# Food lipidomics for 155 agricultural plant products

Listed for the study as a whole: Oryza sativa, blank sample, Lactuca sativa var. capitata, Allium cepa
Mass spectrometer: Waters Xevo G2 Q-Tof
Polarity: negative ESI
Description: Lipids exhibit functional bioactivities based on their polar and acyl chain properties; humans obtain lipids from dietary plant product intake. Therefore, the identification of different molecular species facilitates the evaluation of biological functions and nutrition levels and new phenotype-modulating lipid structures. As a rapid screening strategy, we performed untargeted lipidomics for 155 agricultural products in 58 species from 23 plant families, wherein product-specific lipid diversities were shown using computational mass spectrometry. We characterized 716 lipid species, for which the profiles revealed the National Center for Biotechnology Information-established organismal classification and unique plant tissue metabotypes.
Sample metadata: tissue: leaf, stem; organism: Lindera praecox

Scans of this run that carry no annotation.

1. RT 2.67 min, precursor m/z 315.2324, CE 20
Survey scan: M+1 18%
282.8239 ... 81, 271.2443 ... 74, 269.0425 ... 94, 218.2235 ... 100, 213.0509 ... 61

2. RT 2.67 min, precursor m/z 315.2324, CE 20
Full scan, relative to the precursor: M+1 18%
315.2354 ... 100, 176.8435 ... 83, 105.7732 ... 83

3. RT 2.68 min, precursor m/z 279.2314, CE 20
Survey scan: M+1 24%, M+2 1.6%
225.8787 ... 56, 166.8213 ... 100, 147.6285 ... 49, 137.2406 ... 71

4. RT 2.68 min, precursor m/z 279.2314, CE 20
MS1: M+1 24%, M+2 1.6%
279.2343 ... 100

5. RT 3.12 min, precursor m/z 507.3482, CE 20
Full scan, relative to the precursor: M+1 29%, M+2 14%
465.3755 ... 5, 421.4402 ... 3, 421.3920 ... 4, 419.2283 ... 3, 360.3383 ... 3, 284.1443 ... 3, 260.1614 ... 4, 259.1682 ... 44, 258.1645 ... 100, 174.0804 ... 4, 174.0681 ... 10, 162.0304 ... 7, 135.0443 ... 23, 123.8703 ... 3

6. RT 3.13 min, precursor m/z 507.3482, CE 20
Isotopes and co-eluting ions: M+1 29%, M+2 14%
505.3668 ... 16, 422.4110 ... 3, 303.1826 ... 3, 302.1443 ... 15, 259.1752 ... 13, 258.1611 ... 100, 257.1380 ... 3, 243.1411 ... 3, 189.0873 ... 8, 176.0767 ... 5, 175.0754 ... 6, 174.0631 ... 11, 135.0469 ... 27, 131.0891 ... 7

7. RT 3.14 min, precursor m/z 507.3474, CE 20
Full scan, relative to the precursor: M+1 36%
507.3400 ... 4, 464.3631 ... 2, 363.3704 ... 2, 327.1447 ... 2, 302.1475 ... 13, 302.1243 ... 4, 260.1758 ... 5, 259.1658 ... 19, 258.1615 ... 100, 243.1487 ... 2, 215.0830 ... 5, 174.0670 ... 12, 136.0478 ... 4, 135.0442 ... 25

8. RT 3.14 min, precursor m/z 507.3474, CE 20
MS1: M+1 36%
422.3897 ... 3, 303.1479 ... 2, 302.1359 ... 5, 284.1398 ... 5, 259.7286 ... 7, 259.1656 ... 17, 258.2934 ... 2, 258.1633 ... 100, 174.0742 ... 4, 174.0584 ... 8, 161.0497 ... 2, 136.0476 ... 4, 135.0474 ... 10, 135.0357 ... 4

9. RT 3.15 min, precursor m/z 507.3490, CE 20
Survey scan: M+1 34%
447.4027 ... 5, 316.2645 ... 3, 303.1435 ... 5, 302.1527 ... 8, 259.1737 ... 12, 259.1544 ... 27, 258.1608 ... 100, 189.8136 ... 2, 189.0960 ... 3, 175.0856 ... 8, 175.0687 ... 4, 174.0728 ... 2, 174.0602 ... 4, 135.0470 ... 24

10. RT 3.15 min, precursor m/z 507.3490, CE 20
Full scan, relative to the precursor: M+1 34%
423.1779 ... 2, 303.1617 ... 3, 302.1585 ... 9, 262.1660 ... 2, 259.2636 ... 5, 259.1647 ... 19, 258.2380 ... 2, 258.1601 ... 100, 189.0800 ... 3, 175.0773 ... 6, 175.0653 ... 2, 174.0632 ... 21, 167.1282 ... 2, 135.0426 ... 21

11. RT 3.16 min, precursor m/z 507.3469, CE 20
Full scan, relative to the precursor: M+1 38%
303.1593 ... 3, 302.1650 ... 4, 302.1434 ... 3, 259.1841 ... 3, 259.1624 ... 30, 258.1619 ... 100, 258.1296 ... 3, 223.2015 ... 2, 215.1128 ... 2, 189.0921 ... 10, 175.0716 ... 6, 174.0669 ... 8, 173.0766 ... 2, 135.0438 ... 18

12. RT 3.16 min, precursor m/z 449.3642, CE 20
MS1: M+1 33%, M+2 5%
449.3581 ... 100, 407.3753 ... 7, 407.3534 ... 10, 406.3748 ... 33, 405.3808 ... 79, 405.3458 ... 14, 387.3763 ... 7, 377.3739 ... 11, 376.3646 ... 9, 366.3366 ... 5, 365.3340 ... 12, 362.3513 ... 6, 337.3345 ... 7, 195.1818 ... 7

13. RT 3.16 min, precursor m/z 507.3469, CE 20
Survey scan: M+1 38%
303.1582 ... 3, 302.1747 ... 3, 302.1414 ... 7, 285.1192 ... 15, 259.1703 ... 19, 258.1607 ... 100, 243.1461 ... 2, 189.0950 ... 3, 176.0742 ... 4, 175.0866 ... 3, 174.0675 ... 7, 170.0784 ... 4, 135.0451 ... 15, 131.0875 ... 4

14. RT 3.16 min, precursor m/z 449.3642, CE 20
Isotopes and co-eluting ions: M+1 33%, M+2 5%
449.3643 ... 99, 407.3639 ... 22, 406.3879 ... 26, 405.3698 ... 100, 401.3221 ... 12, 387.9004 ... 11, 378.3721 ... 4, 377.3842 ... 9, 365.3434 ... 26, 364.3323 ... 4, 363.3616 ... 6, 337.3559 ... 4, 335.3197 ... 3, 321.3335 ... 8

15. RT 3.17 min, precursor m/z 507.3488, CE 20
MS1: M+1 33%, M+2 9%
472.4214 ... 3, 302.1592 ... 8, 302.1415 ... 8, 259.1643 ... 20, 258.2372 ... 3, 258.1634 ... 100, 243.1389 ... 2, 205.1696 ... 2, 189.0927 ... 3, 175.0748 ... 3, 174.0675 ... 2, 136.0508 ... 6, 135.0467 ... 8, 135.0354 ... 11

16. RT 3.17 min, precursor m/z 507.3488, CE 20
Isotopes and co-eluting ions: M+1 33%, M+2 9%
463.3676 ... 2, 260.1687 ... 7, 259.1660 ... 37, 258.1621 ... 100, 216.0997 ... 2, 200.0543 ... 2, 190.0896 ... 2, 189.0900 ... 2, 175.0817 ... 3, 175.0681 ... 5, 172.0570 ... 3, 171.0794 ... 2, 147.0440 ... 2, 135.0440 ... 8

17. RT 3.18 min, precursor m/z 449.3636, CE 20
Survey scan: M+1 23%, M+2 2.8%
449.3621 ... 89, 439.4902 ... 5, 407.3559 ... 12, 406.3825 ... 12, 405.3682 ... 100, 404.3467 ... 5, 386.3475 ... 12, 385.3468 ... 6, 377.3817 ... 23, 365.3449 ... 22, 335.3326 ... 4, 335.3086 ... 4, 307.2922 ... 4, 267.2594 ... 5

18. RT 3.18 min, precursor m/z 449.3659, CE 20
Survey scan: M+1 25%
449.3685 ... 100, 407.3616 ... 18, 406.3770 ... 44, 405.3800 ... 51, 404.3678 ... 4, 391.3902 ... 6, 377.3774 ... 19, 365.3474 ... 11, 361.3521 ... 11, 345.3190 ... 6, 335.3271 ... 8, 301.0443 ... 11, 268.2736 ... 9, 252.0166 ... 5

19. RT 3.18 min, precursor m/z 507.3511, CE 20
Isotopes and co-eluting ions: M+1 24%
353.2431 ... 6, 338.9406 ... 5, 304.1671 ... 4, 303.1544 ... 7, 302.1508 ... 7, 260.1678 ... 5, 259.1607 ... 32, 258.1638 ... 100, 258.1487 ... 75, 244.1449 ... 5, 175.0715 ... 8, 136.0521 ... 5, 135.0443 ... 4, 132.0865 ... 11

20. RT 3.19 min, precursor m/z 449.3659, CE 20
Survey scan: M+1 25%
449.3623 ... 55, 409.3692 ... 6, 407.3463 ... 16, 406.3873 ... 42, 405.3708 ... 100, 386.3544 ... 4, 379.3586 ... 5, 365.3554 ... 5, 365.3373 ... 5, 365.3164 ... 4, 348.3813 ... 6, 335.3321 ... 14, 237.2147 ... 3, 109.0200 ... 4

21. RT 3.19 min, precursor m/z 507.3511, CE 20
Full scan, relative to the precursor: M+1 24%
447.4171 ... 5, 259.1699 ... 23, 258.1560 ... 100, 201.0891 ... 6, 176.0795 ... 17, 174.0666 ... 5, 160.0526 ... 10, 147.9285 ... 5, 135.0497 ... 7, 135.0392 ... 6, 127.8682 ... 4

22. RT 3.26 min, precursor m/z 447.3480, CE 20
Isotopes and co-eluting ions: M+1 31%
405.3994 ... 18, 405.3292 ... 9, 404.3517 ... 24, 403.3528 ... 43, 396.4731 ... 32, 386.3576 ... 28, 385.3483 ... 100, 375.3565 ... 9, 364.3281 ... 11, 363.3214 ... 14, 361.3467 ... 29, 335.3578 ... 9, 335.3385 ... 14, 289.2388 ... 10

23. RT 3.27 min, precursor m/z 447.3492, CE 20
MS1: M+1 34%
407.3514 ... 10, 406.4126 ... 20, 405.4148 ... 61, 404.4732 ... 63, 404.3648 ... 35, 403.3616 ... 100, 401.3617 ... 11, 386.3502 ... 46, 385.3675 ... 23, 385.3439 ... 57, 363.3252 ... 24, 361.3565 ... 66, 333.3205 ... 11, 122.0353 ... 10

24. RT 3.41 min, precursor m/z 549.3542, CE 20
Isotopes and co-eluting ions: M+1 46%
328.1731 ... 9, 327.1927 ... 9, 327.1527 ... 100, 297.8432 ... 47, 286.1492 ... 6, 285.1868 ... 8, 285.1480 ... 47, 284.1370 ... 9, 231.0999 ... 16, 215.0708 ... 14, 202.0713 ... 9, 188.0792 ... 10, 162.0329 ... 23, 99.8836 ... 9

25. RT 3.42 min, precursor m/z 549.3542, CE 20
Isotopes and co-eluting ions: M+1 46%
546.5835 ... 17, 328.1518 ... 29, 327.1619 ... 100, 303.9947 ... 15, 286.1460 ... 10, 285.1508 ... 63, 231.1061 ... 6, 215.0699 ... 6, 171.1418 ... 6, 124.8819 ... 8

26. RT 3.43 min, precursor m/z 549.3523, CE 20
328.1556 ... 78, 327.1679 ... 68, 286.1542 ... 14, 285.1440 ... 72, 258.1596 ... 29, 257.0840 ... 100, 231.1045 ... 15, 215.0909 ... 16, 196.0569 ... 35

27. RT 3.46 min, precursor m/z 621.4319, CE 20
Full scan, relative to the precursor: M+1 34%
556.1124 ... 100

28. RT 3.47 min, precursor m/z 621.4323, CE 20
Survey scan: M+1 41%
537.3158 ... 100

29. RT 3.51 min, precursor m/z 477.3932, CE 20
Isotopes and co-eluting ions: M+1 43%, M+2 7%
477.3943 ... 47, 472.8010 ... 6, 435.4087 ... 6, 435.3776 ... 10, 434.4129 ... 9, 433.3982 ... 100, 417.3875 ... 2, 406.4164 ... 3, 405.4090 ... 6, 404.4030 ... 2, 366.3867 ... 5, 365.3884 ... 3, 364.3611 ... 5, 282.2700 ... 3

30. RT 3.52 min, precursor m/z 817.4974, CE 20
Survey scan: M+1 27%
817.4979 ... 100, 815.4940 ... 43, 561.2516 ... 2, 560.2563 ... 6, 559.2570 ... 3, 538.2781 ... 3, 537.2722 ... 2, 227.0051 ... 4, 226.0090 ... 4, 225.0069 ... 23, 206.9993 ... 2, 164.9855 ... 5, 152.9871 ... 2, 148.9904 ... 2

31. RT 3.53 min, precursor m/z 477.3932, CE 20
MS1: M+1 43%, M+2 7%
477.3900 ... 100, 435.3709 ... 20, 435.3394 ... 44, 434.4030 ... 42, 433.4351 ... 59, 433.4028 ... 62, 416.3925 ... 12, 413.3711 ... 11, 393.3745 ... 12, 392.3945 ... 11, 377.3555 ... 22, 365.3866 ... 22, 364.3529 ... 19, 361.6565 ... 10

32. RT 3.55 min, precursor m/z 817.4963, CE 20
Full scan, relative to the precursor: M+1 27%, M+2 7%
817.4955 ... 100, 815.4932 ... 44, 561.2603 ... 2, 560.2589 ... 3, 559.2559 ... 4, 538.2808 ... 1, 537.2727 ... 1, 227.0027 ... 3, 226.0078 ... 3, 225.0079 ... 19, 206.9971 ... 1, 164.9868 ... 5, 152.9881 ... 3, 148.9916 ... 2

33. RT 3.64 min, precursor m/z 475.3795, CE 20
434.4416 ... 28, 433.4583 ... 31, 433.4323 ... 46, 432.3839 ... 35, 415.3931 ... 28, 414.3854 ... 40, 413.3874 ... 100, 413.3665 ... 71, 404.4078 ... 19, 403.3946 ... 24, 390.3938 ... 18, 389.3790 ... 90, 387.3673 ... 29, 363.3516 ... 21

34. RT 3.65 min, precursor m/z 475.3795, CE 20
433.4314 ... 27, 433.3721 ... 15, 432.3880 ... 42, 431.4028 ... 31, 431.3799 ... 35, 415.4262 ... 9, 414.3785 ... 11, 413.3805 ... 100, 404.4007 ... 19, 390.3730 ... 8, 389.3679 ... 20, 387.3687 ... 23, 371.3650 ... 13, 337.3488 ... 9

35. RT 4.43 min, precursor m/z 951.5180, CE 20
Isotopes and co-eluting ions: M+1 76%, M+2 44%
951.5139 ... 100, 907.5112 ... 6, 906.5174 ... 7, 905.4988 ... 12, 628.2058 ... 8, 627.2067 ... 6, 626.1965 ... 11, 557.1807 ... 9, 556.1909 ... 23, 555.1900 ... 49, 554.1761 ... 22, 553.1794 ... 5, 541.1668 ... 12, 540.1664 ... 19

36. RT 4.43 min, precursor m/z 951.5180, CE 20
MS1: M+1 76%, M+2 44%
951.5096 ... 100, 907.5018 ... 5, 906.5057 ... 8, 905.5032 ... 11, 628.2061 ... 8, 627.2090 ... 12, 626.2048 ... 11, 557.1818 ... 11, 556.1904 ... 23, 555.1891 ... 47, 554.1809 ... 18, 542.1672 ... 4, 541.1703 ... 11, 540.1658 ... 22

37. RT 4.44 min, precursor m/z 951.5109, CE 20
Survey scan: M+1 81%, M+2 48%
951.5120 ... 100, 907.5136 ... 7, 906.5021 ... 9, 905.5084 ... 8, 628.2083 ... 5, 627.2050 ... 9, 626.1967 ... 10, 557.1891 ... 9, 556.1883 ... 23, 555.1864 ... 49, 554.1816 ... 16, 553.1746 ... 5, 541.1675 ... 11, 540.1616 ... 19

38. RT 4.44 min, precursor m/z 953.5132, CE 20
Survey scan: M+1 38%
953.5128 ... 100, 951.5114 ... 52, 907.5075 ... 9, 906.5048 ... 13, 628.2122 ... 13, 627.2044 ... 17, 626.2098 ... 9, 557.1877 ... 24, 556.1901 ... 43, 555.1864 ... 51, 554.1804 ... 15, 542.1650 ... 12, 541.1672 ... 21, 540.1652 ... 20

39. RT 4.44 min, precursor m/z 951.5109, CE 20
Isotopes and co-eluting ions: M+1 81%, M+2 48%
951.5101 ... 100, 907.5108 ... 5, 906.5078 ... 7, 905.5054 ... 8, 628.2082 ... 5, 627.2080 ... 8, 626.2019 ... 9, 557.1896 ... 6, 556.1901 ... 20, 555.1876 ... 41, 554.1794 ... 12, 553.1730 ... 4, 541.1670 ... 9, 540.1653 ... 20

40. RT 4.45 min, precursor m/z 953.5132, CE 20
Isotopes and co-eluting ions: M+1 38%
953.5173 ... 100, 951.5112 ... 56, 907.5089 ... 9, 906.5093 ... 15, 628.2120 ... 14, 627.2115 ... 12, 626.2075 ... 9, 557.1894 ... 22, 556.1890 ... 48, 555.1854 ... 49, 554.1785 ... 15, 542.1697 ... 12, 541.1680 ... 20, 540.1654 ... 19

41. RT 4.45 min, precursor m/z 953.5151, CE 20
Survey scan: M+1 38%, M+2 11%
953.5135 ... 100, 951.5129 ... 56, 907.5172 ... 11, 906.5084 ... 14, 628.2075 ... 12, 627.2089 ... 15, 626.2039 ... 9, 557.1894 ... 24, 556.1905 ... 42, 555.1845 ... 47, 554.1793 ... 16, 542.1674 ... 12, 541.1675 ... 21, 540.1632 ... 21

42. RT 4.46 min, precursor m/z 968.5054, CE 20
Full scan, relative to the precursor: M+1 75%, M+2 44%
968.5039 ... 100, 966.5517 ... 11, 966.5074 ... 4, 629.2176 ... 7, 628.1912 ... 11, 614.2109 ... 3, 557.2068 ... 8, 556.1921 ... 15, 555.1622 ... 8, 554.1964 ... 5, 543.1611 ... 4, 542.3078 ... 8, 542.1554 ... 12, 541.1746 ... 8

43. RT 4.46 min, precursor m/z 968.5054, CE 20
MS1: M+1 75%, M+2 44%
968.5107 ... 100, 966.5237 ... 33, 906.5198 ... 5, 643.2214 ... 3, 629.1973 ... 3, 627.1855 ... 13, 610.1316 ... 3, 582.1946 ... 3, 558.1923 ... 4, 557.1906 ... 19, 556.1802 ... 22, 555.1892 ... 7, 542.1604 ... 7, 539.1575 ... 3

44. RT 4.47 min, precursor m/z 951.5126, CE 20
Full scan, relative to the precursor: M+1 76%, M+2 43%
951.5111 ... 100, 907.5142 ... 6, 906.5107 ... 7, 905.5074 ... 12, 628.2136 ... 6, 627.2052 ... 10, 626.2017 ... 10, 557.1912 ... 8, 556.1899 ... 20, 555.1877 ... 47, 554.1812 ... 17, 553.1745 ... 5, 541.1663 ... 11, 540.1644 ... 21

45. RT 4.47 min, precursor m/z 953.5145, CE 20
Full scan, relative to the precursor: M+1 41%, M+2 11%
953.5139 ... 100, 951.5105 ... 60, 907.5081 ... 12, 906.5120 ... 15, 628.2100 ... 15, 627.2043 ... 18, 626.1996 ... 9, 557.1905 ... 24, 556.1893 ... 45, 555.1863 ... 50, 554.1819 ... 17, 542.1665 ... 12, 541.1687 ... 22, 540.1656 ... 21

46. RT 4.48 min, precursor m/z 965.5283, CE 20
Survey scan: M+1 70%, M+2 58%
965.5261 ... 100, 905.5128 ... 8, 628.2047 ... 6, 627.2086 ... 11, 626.2111 ... 16, 610.1478 ... 5, 557.2142 ... 8, 557.1873 ... 10, 556.1997 ... 18, 555.1876 ... 47, 554.1775 ... 13, 542.1776 ... 7, 540.1703 ... 21, 497.1817 ... 5

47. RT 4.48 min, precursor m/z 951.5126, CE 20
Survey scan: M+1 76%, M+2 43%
951.5131 ... 100, 907.5139 ... 5, 906.5127 ... 7, 905.5035 ... 9, 628.2125 ... 6, 627.2076 ... 10, 626.2030 ... 10, 557.1913 ... 7, 556.1915 ... 20, 555.1883 ... 41, 554.1828 ... 15, 553.1781 ... 4, 541.1671 ... 11, 540.1639 ... 18

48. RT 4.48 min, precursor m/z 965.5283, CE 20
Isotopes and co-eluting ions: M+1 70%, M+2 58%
965.5229 ... 100, 906.5178 ... 6, 905.5325 ... 4, 905.4794 ... 3, 627.2172 ... 4, 626.2070 ... 10, 557.1884 ... 4, 556.1907 ... 20, 555.1854 ... 47, 554.1788 ... 14, 553.1850 ... 7, 548.1694 ... 3, 541.1716 ... 8, 540.1691 ... 14

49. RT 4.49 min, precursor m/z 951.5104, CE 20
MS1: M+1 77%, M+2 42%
951.5103 ... 100, 907.5112 ... 6, 906.5077 ... 9, 905.5039 ... 11, 628.2106 ... 7, 627.2045 ... 10, 626.1996 ... 9, 557.1868 ... 7, 556.1892 ... 22, 555.1866 ... 43, 554.1773 ... 16, 553.1730 ... 4, 541.1674 ... 10, 540.1628 ... 20

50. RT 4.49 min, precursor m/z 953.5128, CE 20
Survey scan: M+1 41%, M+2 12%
953.5131 ... 100, 951.5115 ... 60, 907.5106 ... 8, 906.5076 ... 15, 628.2084 ... 11, 627.2062 ... 12, 626.2025 ... 9, 557.1892 ... 23, 556.1878 ... 43, 555.1859 ... 47, 554.1784 ... 18, 542.1645 ... 11, 541.1672 ... 17, 540.1636 ... 20

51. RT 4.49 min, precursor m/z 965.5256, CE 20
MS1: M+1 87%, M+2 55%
965.5256 ... 100, 907.5142 ... 8, 906.5107 ... 6, 905.5078 ... 7, 627.2303 ... 4, 626.2094 ... 6, 569.2234 ... 5, 557.1863 ... 8, 556.1881 ... 13, 555.3416 ... 8, 555.1824 ... 40, 554.1838 ... 14, 541.1672 ... 16, 540.1663 ... 19

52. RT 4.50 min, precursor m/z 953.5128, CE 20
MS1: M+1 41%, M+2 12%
953.5163 ... 100, 951.5115 ... 52, 907.5111 ... 10, 906.5119 ... 12, 628.2092 ... 12, 627.2057 ... 12, 626.2044 ... 8, 557.1902 ... 21, 556.1877 ... 38, 555.1877 ... 43, 554.1811 ... 15, 542.1647 ... 10, 541.1687 ... 22, 540.1623 ... 19

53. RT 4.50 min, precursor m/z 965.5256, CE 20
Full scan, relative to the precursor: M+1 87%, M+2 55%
965.5270 ... 100, 906.5096 ... 13, 905.5238 ... 11, 628.2000 ... 5, 626.1887 ... 5, 557.2015 ... 9, 556.1915 ... 20, 555.1882 ... 48, 554.1762 ... 18, 553.1703 ... 4, 542.1541 ... 9, 541.1662 ... 8, 540.1686 ... 13, 497.1797 ... 5

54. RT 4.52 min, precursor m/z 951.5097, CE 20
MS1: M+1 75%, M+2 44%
951.5127 ... 100, 907.5109 ... 5, 906.5081 ... 7, 905.5071 ... 9, 628.2099 ... 7, 627.2089 ... 8, 626.2028 ... 9, 557.1922 ... 7, 556.1920 ... 18, 555.1885 ... 40, 554.1784 ... 13, 553.1771 ... 4, 541.1658 ... 10, 540.1639 ... 17

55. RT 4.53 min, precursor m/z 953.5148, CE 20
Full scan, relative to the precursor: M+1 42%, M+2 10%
953.5163 ... 100, 951.5175 ... 56, 907.5150 ... 11, 906.5184 ... 14, 628.2094 ... 10, 627.2119 ... 16, 626.2015 ... 8, 557.1921 ... 22, 556.1919 ... 40, 555.1880 ... 43, 554.1823 ... 15, 542.1649 ... 8, 541.1687 ... 19, 540.1644 ... 19

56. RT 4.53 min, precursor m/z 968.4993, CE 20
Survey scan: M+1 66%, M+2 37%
968.5100 ... 100, 966.5153 ... 8, 937.5055 ... 6, 627.1986 ... 2, 569.1796 ... 2, 557.2256 ... 3, 557.1772 ... 4, 556.1877 ... 12, 555.1918 ... 3, 553.1304 ... 11, 542.1855 ... 5, 541.1715 ... 8, 484.1550 ... 7, 287.0710 ... 3

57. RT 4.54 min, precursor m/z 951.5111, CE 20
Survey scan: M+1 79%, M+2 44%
951.5131 ... 100, 907.5097 ... 5, 906.5087 ... 7, 905.5087 ... 9, 628.2085 ... 4, 627.2048 ... 13, 626.2050 ... 8, 557.1930 ... 6, 556.1874 ... 17, 555.1877 ... 43, 554.1791 ... 13, 542.1669 ... 4, 541.1646 ... 9, 540.1678 ... 19

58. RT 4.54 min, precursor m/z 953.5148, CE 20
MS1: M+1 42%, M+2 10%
953.5132 ... 100, 951.5130 ... 57, 907.5024 ... 10, 906.5096 ... 14, 628.2085 ... 11, 627.2073 ... 10, 626.2044 ... 8, 557.1899 ... 22, 556.1914 ... 36, 555.1892 ... 38, 554.1801 ... 15, 542.1655 ... 9, 541.1699 ... 18, 540.1649 ... 18

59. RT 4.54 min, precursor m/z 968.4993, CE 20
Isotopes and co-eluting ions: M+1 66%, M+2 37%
968.5072 ... 100, 966.5471 ... 3, 892.4660 ... 2, 628.1867 ... 2, 627.1951 ... 3, 626.2161 ... 2, 585.2443 ... 2, 557.2096 ... 8, 555.1890 ... 5, 554.1808 ... 2, 531.7607 ... 2, 510.1139 ... 2, 496.1782 ... 3, 468.1772 ... 3

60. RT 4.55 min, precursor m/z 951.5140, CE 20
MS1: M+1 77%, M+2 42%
951.5125 ... 100, 907.5106 ... 7, 906.5136 ... 7, 905.5050 ... 11, 628.2065 ... 5, 627.2100 ... 7, 626.1993 ... 10, 557.1913 ... 8, 556.1858 ... 18, 555.1887 ... 37, 554.1780 ... 13, 553.1754 ... 4, 541.1716 ... 8, 540.1649 ... 18
